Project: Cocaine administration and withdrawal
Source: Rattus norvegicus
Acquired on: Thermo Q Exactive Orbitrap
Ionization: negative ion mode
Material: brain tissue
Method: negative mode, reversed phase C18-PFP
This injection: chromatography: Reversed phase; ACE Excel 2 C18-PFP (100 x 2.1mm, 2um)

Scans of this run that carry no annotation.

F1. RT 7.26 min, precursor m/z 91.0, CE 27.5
58.9|74
71.0|99
89.0|28
90.9|999

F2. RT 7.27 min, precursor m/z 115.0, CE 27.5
59.0|7
71.0|14
115.0|999

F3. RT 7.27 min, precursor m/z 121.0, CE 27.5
77.0|44
93.0|7
120.9|999

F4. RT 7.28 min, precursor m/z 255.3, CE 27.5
175.2|64
177.2|38
182.3|64
192.5|77
193.7|71
210.9|146
233.8|75
235.9|200
236.9|999
237.9|108
246.0|549
246.9|183
255.0|378

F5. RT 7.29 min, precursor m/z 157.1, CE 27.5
84.9|7
94.9|6
101.0|11
111.2|12
113.0|76
113.9|7
127.0|8
127.9|9
139.0|53
157.0|999

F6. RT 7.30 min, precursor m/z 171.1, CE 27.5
75.0|16
97.9|23
100.0|37
108.9|37
110.9|40
113.1|34
125.2|27
127.1|504
142.0|16
143.0|18
152.0|55
153.1|218
154.0|66
171.1|999

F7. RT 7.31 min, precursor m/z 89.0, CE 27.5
88.1|77
89.0|999

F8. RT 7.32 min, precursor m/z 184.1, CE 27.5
69.0|99
88.9|668
101.1|132
101.8|174
109.1|759
111.1|150
113.2|172
125.0|222
139.0|999
140.0|365
141.1|182
149.1|75
165.1|991
166.0|181

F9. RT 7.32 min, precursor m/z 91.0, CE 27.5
59.0|57
71.0|74
88.8|29
91.0|999

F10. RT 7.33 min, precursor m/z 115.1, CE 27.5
70.9|28
97.0|16
114.9|999

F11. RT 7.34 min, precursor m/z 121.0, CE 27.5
77.0|26
100.9|10
120.9|999

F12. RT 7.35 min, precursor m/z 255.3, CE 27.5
167.0|82
193.0|42
197.1|46
211.0|193
211.9|128
215.4|62
232.9|55
236.1|477
236.9|999
238.2|104
239.1|88
242.0|98
246.2|446
255.2|329

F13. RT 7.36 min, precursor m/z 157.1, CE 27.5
95.1|9
99.0|10
111.1|17
112.0|10
113.0|92
127.3|14
129.0|9
138.1|12
139.1|53
147.9|7
157.0|999

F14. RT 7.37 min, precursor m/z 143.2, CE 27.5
98.9|87
113.3|19
114.0|9
115.0|21
125.0|48
126.1|14
143.1|999

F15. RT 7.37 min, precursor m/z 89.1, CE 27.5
88.0|120
88.9|999

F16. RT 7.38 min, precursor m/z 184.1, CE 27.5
68.8|76
70.9|68
88.9|617
97.0|107
101.2|208
109.0|138
125.1|92
126.9|95
139.0|748
141.1|311
152.7|81
165.1|999
166.0|109
166.9|69

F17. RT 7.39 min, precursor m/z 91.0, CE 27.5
59.0|58
70.9|92
88.9|42
90.9|999

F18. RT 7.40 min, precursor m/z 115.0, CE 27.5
71.1|20
97.0|17
114.9|999

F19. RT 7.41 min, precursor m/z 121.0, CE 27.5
77.0|27
120.9|999

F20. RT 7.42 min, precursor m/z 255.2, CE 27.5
99.1|26
192.1|38
193.3|43
200.1|49
211.1|208
222.0|44
227.4|27
232.9|90
236.1|383
236.8|765
238.2|69
245.1|480
246.2|210
255.3|999

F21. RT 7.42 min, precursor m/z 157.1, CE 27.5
87.1|8
97.0|20
100.0|6
100.9|12
111.6|14
112.8|75
117.1|5
129.0|19
129.9|5
133.8|6
138.5|26
139.2|52
155.0|15
157.1|999

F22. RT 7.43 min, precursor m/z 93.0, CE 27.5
92.9|999

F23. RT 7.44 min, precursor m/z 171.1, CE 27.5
57.1|13
59.0|18
96.9|17
111.0|22
125.2|19
126.2|112
127.1|298
135.1|15
142.1|16
149.2|20
152.0|89
153.0|153
154.1|48
171.1|999

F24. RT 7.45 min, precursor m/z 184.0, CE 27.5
68.9|195
89.0|519
100.9|74
108.9|168
111.4|58
120.8|53
125.0|83
139.0|723
140.2|196
153.1|108
154.8|84
164.9|999
166.1|78
184.0|88

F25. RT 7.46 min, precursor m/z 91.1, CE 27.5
58.9|62
70.9|70
89.0|50
90.9|999

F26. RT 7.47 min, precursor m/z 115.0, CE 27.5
70.9|16
87.1|5
115.0|999

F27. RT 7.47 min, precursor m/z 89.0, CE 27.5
59.0|5
88.9|999

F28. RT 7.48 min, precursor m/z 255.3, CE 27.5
211.1|99
212.1|109
227.0|103
236.7|999
237.8|40
240.1|55
246.5|144
247.1|163
255.3|212

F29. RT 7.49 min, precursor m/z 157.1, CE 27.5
73.0|5
86.7|15
101.1|7
111.1|14
113.1|90
127.0|6
129.0|22
130.0|6
138.3|25
139.1|34
157.1|999

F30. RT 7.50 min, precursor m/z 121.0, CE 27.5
76.8|25
121.0|999
